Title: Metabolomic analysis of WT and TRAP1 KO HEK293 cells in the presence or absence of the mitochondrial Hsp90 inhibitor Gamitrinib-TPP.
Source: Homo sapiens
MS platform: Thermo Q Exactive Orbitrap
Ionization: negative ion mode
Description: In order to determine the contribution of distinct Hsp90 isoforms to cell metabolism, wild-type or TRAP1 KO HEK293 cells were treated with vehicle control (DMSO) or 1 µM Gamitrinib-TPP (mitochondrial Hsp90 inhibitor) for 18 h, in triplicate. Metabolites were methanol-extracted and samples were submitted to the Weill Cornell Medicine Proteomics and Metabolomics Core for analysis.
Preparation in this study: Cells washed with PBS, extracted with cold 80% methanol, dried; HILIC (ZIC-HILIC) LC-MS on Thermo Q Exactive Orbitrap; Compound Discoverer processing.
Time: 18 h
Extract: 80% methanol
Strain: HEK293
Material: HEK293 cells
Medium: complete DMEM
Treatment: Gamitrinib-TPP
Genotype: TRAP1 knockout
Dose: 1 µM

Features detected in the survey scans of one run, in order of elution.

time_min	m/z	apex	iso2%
16.47	243.075	5.1e4	-
16.47	146.095	3.0e4	-
16.49	71.014	2.7e4	-
16.49	505.988	2.4e4	-
16.51	265.057	1.3e5	-
16.51	155.947	3.7e4	-
16.51	122.033	2.5e4	-
16.53	321.060	6.0e4	-
16.53	309.105	5.5e4	-
16.53	185.091	2.9e4	-
16.53	379.030	2.4e4	-
16.55	235.954	1.1e5	-
16.55	397.041	9.6e4	-
16.55	237.125	8.2e4	-
16.55	372.857	3.1e4	-
16.55	76.970	2.9e4	-
16.55	364.889	2.7e4	-
16.55	480.828	2.6e4	-
16.55	252.884	2.3e4	-
16.58	194.915	2.7e4	-
16.58	119.039	2.5e4	-
16.64	150.056	2.3e4	-
16.66	76.970	2.8e4	-
16.66	339.200	2.7e4	-
16.66	172.966	2.7e4	-
16.66	194.915	2.6e4	-
16.66	293.891	2.6e4	-
16.69	155.009	3.4e4	-
16.69	242.873	2.7e4	-
16.71	343.064	2.4e4	-
16.75	474.844	4.5e4	-
16.75	347.919	3.4e4	-
16.75	95.980	2.8e4	-
16.78	254.883	2.8e4	-
16.78	186.934	2.3e4	-
16.82	82.030	2.8e4	-
16.82	174.988	2.5e4	-
16.82	411.090	2.3e4	-
16.82	165.041	2.3e4	-
16.86	160.062	2.5e4	-
16.86	128.031	2.3e4	-
16.88	144.981	2.2e4	-
16.91	140.995	3.5e4	-
16.91	161.036	2.5e4	-
16.93	209.934	1.3e5	-
16.93	271.082	9.6e4	-
16.93	164.957	2.3e4	-
16.95	135.032	3.6e4	-
16.95	151.051	3.6e4	-
16.95	194.915	2.8e4	-
16.95	413.023	2.5e4	-
16.97	231.063	3.4e4	-
16.97	293.891	2.4e4	-
16.99	293.064	1.0e5	-
16.99	174.102	3.7e4	-
17.01	141.012	3.7e4	-
17.01	277.090	3.3e4	-
17.01	172.966	3.1e4	-
17.01	212.929	2.9e4	-
17.01	119.039	2.6e4	-
17.01	162.031	2.2e4	-
17.04	337.111	7.5e4	-
17.04	194.989	2.8e4	-
17.06	131.083	1.7e5	-
17.06	375.067	5.0e4	-
17.06	347.070	4.6e4	-
17.06	391.041	3.2e4	-
17.06	154.997	3.0e4	-
17.06	419.114	2.6e4	-
17.06	156.944	2.4e4	-
17.08	286.912	2.2e5	-
17.08	288.909	1.1e5	-
17.08	211.931	5.0e4	-
17.08	287.912	4.3e4	-
17.08	218.964	3.9e4	-
17.10	194.897	4.5e4	-
17.10	194.915	4.1e4	-
17.10	430.836	2.7e4	-
17.10	153.056	2.3e4	-
17.12	233.978	1.0e5	-
17.12	151.061	4.5e4	-
17.12	141.023	3.6e4	-
17.12	364.889	2.7e4	-
17.12	312.900	2.6e4	-
17.12	89.027	2.3e4	-
17.15	292.946	1.2e5	-
17.15	196.910	9.6e4	-
17.15	313.931	3.4e4	-
17.15	310.957	2.6e4	-
17.15	155.035	2.6e4	-
17.15	225.008	2.2e4	-
17.17	141.022	3.6e4	-
17.17	76.970	3.4e4	-
17.17	209.009	3.0e4	-
17.19	302.001	4.6e4	-
17.26	114.934	8.9e4	-
17.26	147.020	8.6e4	-
17.30	314.928	3.5e4	-
17.30	143.992	2.4e4	-
17.30	339.200	2.3e4	-
17.32	134.895	4.1e4	-
17.32	90.011	2.7e4	-
17.32	283.029	2.6e4	-
17.32	150.056	2.2e4	-
17.34	194.897	4.6e4	-
17.34	141.011	4.0e4	-
17.34	176.895	2.6e4	-
17.36	122.025	1.2e5	-
17.36	391.021	4.9e4	-
17.36	216.854	4.3e4	-
17.36	274.888	3.7e4	-
17.36	193.911	2.5e4	-
17.36	156.013	2.2e4	-
17.39	216.052	4.1e4	-
17.39	238.994	2.5e4	-
17.41	104.035	3.1e4	-
17.41	117.031	2.8e4	-
17.41	446.848	2.2e4	-
17.43	424.036	1.2e5	-
17.43	483.986	8.5e4	-
17.43	446.030	4.7e4	-
17.43	424.049	4.2e4	-
17.43	641.138	3.9e4	-
17.43	129.970	3.2e4	-
17.43	356.898	3.1e4	-
17.43	468.011	2.9e4	-
17.43	244.986	2.8e4	-
17.43	111.031	2.5e4	-
17.43	579.993	2.2e4	-
17.45	240.052	2.8e5	-
17.45	419.988	1.6e5	-
17.45	364.027	1.3e5	-
17.45	110.025	1.3e5	-
17.45	502.014	1.1e5	-
17.45	440.022	8.4e4	-
17.45	358.019	6.1e4	-
17.45	80.018	4.3e4	-
17.45	501.018	3.3e4	-
17.45	380.030	3.2e4	-
17.45	423.040	3.1e4	-
17.45	284.041	3.0e4	-
17.45	260.910	2.9e4	-
17.45	149.061	2.7e4	-
17.45	275.880	2.5e4	-
17.47	462.004	1.1e5	-
17.47	418.040	6.1e4	-
17.47	386.009	3.9e4	-
17.47	505.967	2.9e4	-
17.47	140.047	2.7e4	-
17.47	185.155	2.4e4	-
17.50	135.032	4.2e4	-
17.50	145.087	3.2e4	-
17.50	196.062	2.9e4	-
17.50	380.000	2.7e4	-
17.50	102.031	2.6e4	-
17.50	338.887	2.4e4	-
17.50	131.091	2.3e4	-
17.52	173.009	2.8e4	-
17.54	99.028	2.4e4	-
17.56	141.012	4.1e4	-
17.56	194.899	2.4e4	-
17.56	480.828	2.3e4	-
17.60	128.018	5.6e4	-
17.60	156.042	2.7e4	-
17.60	228.018	2.5e4	-
17.60	134.025	2.5e4	-
17.60	166.051	2.4e4	-
17.63	155.009	3.5e4	-
17.63	119.039	2.9e4	-
17.65	172.965	2.9e4	-
17.65	307.080	2.6e4	-
17.71	141.023	4.7e4	-
17.71	160.062	2.4e4	-
17.74	114.935	3.2e4	-
17.74	200.912	2.6e4	-
17.74	442.873	2.3e4	-
17.74	145.014	2.3e4	-
17.76	182.046	2.8e4	-
17.76	203.023	2.3e4	-
17.78	141.012	4.5e4	-
17.78	492.654	3.5e4	-
17.80	343.064	2.6e4	-
17.80	170.082	2.3e4	-
17.85	390.869	6.6e4	-
17.85	426.890	5.9e4	-
17.85	347.919	3.8e4	-
17.85	236.911	3.3e4	-
17.85	411.090	2.7e4	-
17.85	293.891	2.6e4	-
17.85	480.829	2.4e4	-
17.87	312.892	2.9e5	-
17.87	348.912	1.5e5	-
17.87	253.924	1.1e5	-
17.87	270.935	7.8e4	-
17.87	408.880	6.2e4	-
17.87	313.891	5.0e4	-
17.87	314.888	3.7e4	-
17.87	254.883	2.9e4	-
17.87	167.046	2.8e4	-
17.87	252.884	2.2e4	-
